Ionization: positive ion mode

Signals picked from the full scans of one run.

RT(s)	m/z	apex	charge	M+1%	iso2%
238	644.877	2.9e4	2	104	-
238	634.367	2.7e4	-	-	-
238	506.704	2.4e4	-	-	-
238	504.906	2.1e4	-	-	-
238	624.393	2.0e4	-	-	-
238	631.365	1.9e4	1	66	-
238	509.890	1.3e4	-	-	-
238	504.286	1.3e4	-	-	-
238	505.692	1.2e4	-	-	-
238	239.966	8.8e3	-	-	-
239	847.512	1.3e5	3	123	-
239	516.125	1.3e5	-	-	-
239	640.897	1.2e5	-	-	-
239	516.711	1.1e5	-	-	-
239	634.646	8.7e4	2	95	-
239	512.517	7.8e4	-	-	-
239	512.311	7.8e4	-	-	-
239	514.731	7.3e4	-	-	-
239	636.138	6.7e4	-	-	-
239	515.131	6.6e4	-	-	-
239	512.718	6.0e4	-	-	-
239	517.698	5.5e4	1	32	-
239	516.320	4.8e4	-	-	-
239	511.323	4.7e4	-	-	-
239	503.506	4.6e4	-	-	-
239	850.815	4.5e4	3	141	-
239	849.167	4.5e4	3	132	-
239	635.401	4.2e4	-	-	-
239	516.497	4.1e4	-	-	-
239	511.728	3.6e4	-	-	-
239	633.114	3.6e4	-	-	-
239	518.098	3.3e4	-	-	-
239	504.708	3.2e4	-	-	-
239	633.369	3.0e4	-	-	-
239	509.305	2.2e4	-	-	-
239	635.613	2.1e4	-	-	-
239	518.298	2.0e4	-	-	-
239	508.689	1.8e4	-	-	-
239	513.095	1.8e4	-	-	-
239	642.374	1.8e4	-	-	-
239	512.094	1.7e4	-	-	-
239	497.908	1.7e4	-	-	-
239	853.503	1.7e4	-	-	-
239	841.795	1.6e4	-	-	-
239	139.987	1.0e4	-	-	-
239	634.899	1.3e5	-	-	-
239	516.916	1.2e5	-	-	-
239	514.936	1.1e5	-	-	-
239	517.121	7.2e4	-	-	-
239	626.383	6.9e4	-	-	-
239	511.525	6.0e4	-	-	-
239	642.872	5.4e4	2	40	-
239	635.883	5.3e4	2	85	-
239	642.139	5.0e4	-	-	-
239	642.622	4.9e4	2	87	-
239	644.121	4.8e4	2	70	-
239	626.632	4.3e4	-	-	-
239	643.869	3.2e4	2	112	-
239	513.712	2.8e4	-	-	-
239	646.621	2.3e4	-	-	-
239	514.495	1.6e4	-	-	-
239	255.945	1.4e4	-	-	-
239	627.361	1.3e4	-	-	-
239	862.187	1.2e5	3	126	-
239	525.922	1.1e5	-	-	-
239	521.318	1.1e5	-	-	-
239	523.937	1.1e5	-	-	-
239	523.534	1.1e5	-	-	-
239	521.121	9.2e4	-	-	-
239	645.651	9.0e4	-	-	-
239	520.328	7.3e4	-	-	-
239	525.127	7.3e4	-	-	-
239	647.141	6.6e4	-	-	-
239	521.523	6.5e4	-	-	-
239	520.131	6.4e4	-	-	-
239	526.506	6.4e4	-	-	-
239	637.388	6.1e4	-	-	-
239	520.532	5.6e4	-	-	-
239	637.641	5.1e4	-	-	-
239	865.491	4.9e4	3	117	-
239	655.378	4.9e4	2	74	-
239	538.113	4.8e4	-	-	-
239	863.839	4.5e4	-	-	-
239	864.509	4.2e4	-	-	-
239	526.124	4.2e4	-	-	-
239	526.901	3.6e4	-	-	-
239	526.300	3.4e4	1	53	-
239	536.923	2.9e4	-	-	-
239	517.498	2.4e4	-	-	-
239	521.899	2.4e4	-	-	-
239	653.379	2.4e4	-	-	-
239	520.897	2.2e4	-	-	-
239	527.103	2.1e4	-	-	-
239	514.296	1.9e4	-	-	-
239	871.151	1.6e4	-	-	-
240	876.862	1.1e5	3	138	-
240	533.934	9.2e4	-	-	-
240	653.881	8.0e4	1	50	45
240	658.152	7.3e4	-	-	-
240	653.629	6.5e4	2	64	-
240	655.128	6.1e4	2	78	-
240	525.300	5.2e4	-	-	-
240	880.163	4.9e4	3	110	-
240	653.150	4.9e4	-	-	-
240	515.514	4.2e4	-	-	-
240	637.142	4.0e4	-	-	-
240	667.386	3.5e4	-	-	-
240	657.630	2.5e4	-	-	-
240	510.111	2.4e4	-	-	-
240	648.879	2.0e4	2	83	-
240	523.099	1.9e4	-	-	-
240	654.378	1.8e4	-	-	-
240	656.665	9.9e4	2	101	-
240	529.138	9.7e4	-	-	-
240	528.932	7.9e4	-	-	-
240	530.326	7.6e4	-	-	-
240	664.635	7.2e4	2	75	-
240	664.884	6.8e4	-	-	-
240	529.337	6.7e4	-	-	-
240	666.134	5.7e4	2	81	-
240	532.945	5.6e4	-	-	-
240	534.107	5.2e4	-	-	-
240	657.413	4.9e4	-	-	-
240	878.522	4.7e4	3	116	-
240	545.928	4.7e4	-	-	-
240	665.877	4.1e4	-	-	-
240	535.105	3.4e4	-	-	-
240	529.704	3.3e4	-	-	-
240	530.700	3.0e4	-	-	-
240	531.906	2.7e4	-	-	-
240	532.104	2.5e4	-	-	-
240	665.385	2.3e4	-	-	-
240	535.906	2.2e4	-	-	-
240	884.885	2.1e4	-	-	-
240	537.943	1.2e5	-	-	-
240	542.739	1.1e5	-	-	-
240	891.539	1.1e5	3	123	-
240	659.403	1.1e5	-	-	-
240	537.740	1.0e5	-	-	-
240	669.156	1.0e5	-	-	-
240	667.664	1.0e5	2	107	-
240	539.133	9.5e4	-	-	-
240	535.523	8.7e4	-	-	-
240	538.144	7.8e4	-	-	-
240	675.893	7.5e4	-	-	-
240	533.127	6.6e4	-	-	-
240	677.142	6.5e4	1	32	-
240	659.654	6.5e4	-	-	-
240	675.159	6.2e4	-	-	-
240	677.393	6.1e4	-	-	-
240	524.322	5.7e4	-	-	-
240	531.326	5.5e4	-	-	-
240	895.175	5.2e4	-	-	-
240	893.191	4.4e4	3	124	-
240	538.343	4.1e4	-	-	-
240	543.912	4.0e4	-	-	-
240	540.710	3.2e4	-	-	-
240	553.517	2.9e4	-	-	-
240	540.911	2.9e4	-	-	-
240	675.393	2.8e4	-	-	-
240	544.712	2.5e4	-	-	-
240	668.634	2.5e4	-	-	-
240	679.641	2.3e4	-	-	-
241	552.921	1.1e5	-	-	-
241	547.938	1.1e5	-	-	-
241	678.673	9.7e4	2	91	-
241	906.211	9.7e4	3	134	-
241	546.547	8.8e4	-	-	-
241	680.162	8.4e4	-	-	-
241	675.644	7.7e4	2	69	-
241	551.718	6.4e4	-	-	-
241	670.658	6.2e4	-	-	-
241	536.528	5.9e4	-	-	-
241	542.912	5.9e4	-	-	-
241	679.896	5.1e4	-	-	-
241	548.311	3.8e4	-	-	-
241	688.900	3.3e4	2	99	-
241	549.317	2.4e4	-	-	-
241	691.167	8.7e4	1	67	-
241	541.930	7.9e4	-	-	-
241	562.125	7.5e4	-	-	-
241	553.320	6.1e4	-	-	-
241	686.899	5.8e4	-	-	-
241	556.120	5.3e4	-	-	-
241	686.646	4.8e4	2	74	-
241	557.118	4.3e4	1	52	-
241	552.719	4.2e4	-	-	-
241	563.728	3.7e4	-	-	-
241	549.519	3.2e4	-	-	-
242	919.234	1.3e5	3	141	-
242	555.348	1.3e5	-	-	-
242	557.743	1.0e5	-	-	-
242	550.738	9.8e4	-	-	-
242	561.722	9.1e4	-	-	-
242	921.555	9.0e4	-	-	-
242	697.906	7.8e4	-	-	-
242	920.894	7.8e4	-	-	-
242	545.335	7.6e4	-	-	-
242	554.339	7.5e4	-	-	-
242	564.927	7.4e4	-	-	-
242	561.523	6.3e4	-	-	-
242	558.323	5.3e4	-	-	-
242	688.402	5.0e4	-	-	-
242	698.155	4.7e4	-	-	-
242	699.155	4.3e4	2	103	-
242	697.409	4.0e4	-	-	-
242	545.735	3.3e4	-	-	-
242	570.529	1.3e5	-	-	-
242	554.143	1.3e5	-	-	-
242	933.913	1.3e5	3	158	-
242	692.419	1.3e5	-	-	-
242	700.686	1.1e5	2	112	-
242	570.930	9.5e4	-	-	-
242	935.569	9.4e4	3	106	-
242	570.329	9.0e4	1	40	-
242	573.730	7.0e4	-	-	-
242	708.661	5.9e4	2	84	-
242	571.130	5.7e4	-	-	-
242	565.925	5.5e4	1	59	-
242	572.731	5.0e4	-	-	-
242	699.410	4.8e4	-	-	-
242	567.128	4.4e4	-	-	-
242	575.731	3.7e4	-	-	-
242	711.415	3.4e4	-	-	-
242	948.587	1.2e5	3	160	-
242	579.331	1.2e5	-	-	-
242	566.551	1.2e5	-	-	-
242	711.694	1.1e5	2	129	-
242	703.431	1.1e5	-	-	-
242	579.134	8.8e4	1	46	-
242	703.682	8.4e4	-	-	-
242	950.239	8.1e4	3	124	-
242	712.917	7.6e4	-	-	-
242	713.182	7.3e4	-	-	-
242	708.912	7.0e4	1	39	-
242	582.533	6.7e4	-	-	-
242	589.946	6.6e4	-	-	-
242	574.730	5.7e4	-	-	-
242	567.327	5.5e4	-	-	-
242	576.129	5.1e4	-	-	-
242	710.166	5.0e4	-	-	-
242	721.168	3.4e4	2	124	-
242	709.413	2.6e4	2	103	-
243	568.346	1.2e5	-	-	-
243	963.260	1.1e5	3	162	-
243	582.364	1.1e5	-	-	-
243	563.149	9.5e4	-	-	-
243	722.698	9.2e4	2	120	-
243	724.441	8.9e4	-	-	-
243	724.190	8.0e4	-	-	-
243	714.687	7.6e4	-	-	-
243	964.911	6.7e4	1	57	-
243	719.916	6.2e4	-	-	-
243	575.933	5.9e4	-	-	-
243	583.534	5.8e4	1	51	-
243	719.669	5.8e4	2	68	-
243	579.932	4.3e4	-	-	-
243	588.738	4.2e4	-	-	-
243	721.422	4.0e4	-	-	-
243	584.157	1.3e5	-	-	-
243	577.160	1.2e5	-	-	-
243	714.434	1.2e5	-	-	-
243	571.952	9.6e4	-	-	-
243	965.582	8.3e4	-	-	-
243	589.138	6.1e4	-	-	-
243	730.923	5.2e4	-	-	-
243	584.934	4.8e4	-	-	-
243	730.675	4.7e4	-	-	-
243	732.680	3.7e4	-	-	-
243	484.134	3.0e4	-	-	-
243	733.955	1.3e5	-	-	-
243	585.961	1.3e5	-	-	-
243	597.347	1.2e5	-	-	-
243	580.757	1.2e5	-	-	-
243	733.701	9.5e4	2	113	-
243	978.943	8.7e4	-	-	-
243	979.590	8.2e4	3	123	-
243	596.746	8.1e4	-	-	-
243	734.932	7.6e4	-	-	-
243	571.551	6.9e4	-	-	-
243	592.337	6.5e4	-	-	-
243	599.149	6.0e4	-	-	-
243	725.694	5.7e4	-	-	-
243	584.736	5.2e4	-	-	-
243	496.140	5.0e4	-	-	-
243	500.805	4.9e4	-	-	-
243	593.341	4.7e4	-	-	-
243	495.971	4.4e4	-	-	-
243	688.082	2.9e4	-	-	-
243	750.961	1.3e5	-	-	-
243	589.361	1.3e5	-	-	-
243	604.550	1.3e5	-	-	-
243	601.349	1.3e5	1	55	-
243	606.151	1.2e5	-	-	-
243	992.610	1.2e5	3	176	-
243	994.598	1.2e5	-	-	-
243	994.934	9.3e4	-	-	-
243	600.145	9.1e4	-	-	-
243	606.352	8.9e4	-	-	-
243	746.460	8.3e4	-	-	-
243	601.144	7.3e4	1	58	-
243	593.745	7.2e4	-	-	-
243	735.199	7.2e4	-	-	-
243	741.930	6.3e4	-	-	-
243	500.642	6.2e4	-	-	-
243	593.542	5.9e4	-	-	-
243	506.969	5.8e4	-	-	-
243	597.547	5.8e4	-	-	-
243	607.952	5.3e4	-	-	-
243	491.299	5.3e4	3	92	-
243	741.681	4.6e4	-	-	-
243	741.435	4.1e4	-	-	-
243	498.807	4.0e4	-	-	-
243	500.461	3.9e4	-	-	-
244	761.967	1.2e5	-	-	-
244	589.561	1.2e5	-	-	-
244	503.308	1.2e5	-	-	-
244	614.553	1.1e5	1	59	-
244	755.969	1.1e5	-	-	-
244	605.552	8.5e4	-	-	-
244	602.549	7.8e4	-	-	-
244	745.466	7.6e4	-	-	-
244	608.950	7.2e4	-	-	-
244	744.710	7.0e4	-	-	-
244	609.949	6.5e4	-	-	-
244	496.972	6.0e4	-	-	-
244	752.689	5.3e4	-	-	-
244	503.143	4.0e4	3	136	-
244	610.572	1.3e5	-	-	-
244	511.646	1.2e5	1	41	-
244	610.152	1.1e5	1	57	-
244	756.218	9.7e4	-	-	-
244	762.959	9.4e4	-	-	-
244	514.648	9.3e4	2	98	-
244	614.355	9.3e4	-	-	-
244	510.815	8.7e4	-	-	-
244	610.754	7.8e4	-	-	-
244	617.758	7.5e4	-	-	-
244	747.438	6.9e4	-	-	-
244	611.351	6.6e4	-	-	-
244	618.754	6.4e4	-	-	-
244	756.945	6.1e4	-	-	-
244	763.214	5.8e4	-	-	-
244	498.639	5.8e4	-	-	-
244	752.941	5.7e4	-	-	-
244	648.895	4.7e4	-	-	-
244	616.985	1.3e5	-	-	-
244	772.973	1.2e5	-	-	-
244	520.990	1.1e5	-	-	-
244	618.958	1.1e5	1	47	-
244	521.653	1.0e5	-	-	-
244	773.969	1.0e5	-	-	-
244	773.457	9.9e4	-	-	-
244	617.589	9.4e4	-	-	-
244	607.172	8.7e4	-	-	-
244	623.160	8.4e4	-	-	-
244	519.153	8.3e4	-	-	-
244	505.976	8.0e4	3	77	-
244	768.203	7.4e4	-	-	-
244	626.562	7.1e4	-	-	-
244	615.155	7.0e4	-	-	-
244	615.354	6.5e4	-	-	-
244	763.947	5.1e4	-	-	-
244	522.299	4.9e4	-	-	-
244	524.828	4.7e4	-	-	-
244	702.763	4.0e4	-	-	-
244	397.244	3.9e4	-	-	-
245	622.982	1.2e5	-	-	-
245	526.321	1.2e5	3	64	-
245	758.459	1.1e5	-	-	-
245	520.822	9.7e4	-	-	-
245	528.986	9.0e4	-	-	-
245	517.985	8.5e4	-	-	-
245	518.983	8.4e4	-	-	-
245	778.233	7.5e4	-	-	-
245	516.145	7.5e4	-	-	-
245	766.723	7.1e4	2	128	-
245	769.450	6.1e4	-	-	-
245	528.660	5.8e4	-	-	-
245	627.561	5.7e4	-	-	-
245	625.792	1.3e5	-	-	-
245	634.597	1.2e5	-	-	-
245	621.187	1.2e5	-	-	-
245	615.779	1.2e5	-	-	-
245	794.988	1.2e5	-	-	-
245	632.166	1.1e5	-	-	-
245	629.992	1.0e5	-	-	-
245	525.324	1.0e5	3	117	-
245	630.965	9.8e4	-	-	-
245	777.981	8.9e4	-	-	-
245	532.012	7.8e4	-	-	-
245	780.460	7.3e4	2	79	-
245	523.655	7.2e4	-	-	-
245	631.961	7.0e4	-	-	-
245	628.761	6.1e4	-	-	-
245	670.906	5.1e4	-	-	-
245	568.855	4.3e4	-	-	-
245	628.186	1.3e5	-	-	-
245	533.658	1.2e5	-	-	-
245	532.830	1.2e5	3	59	-
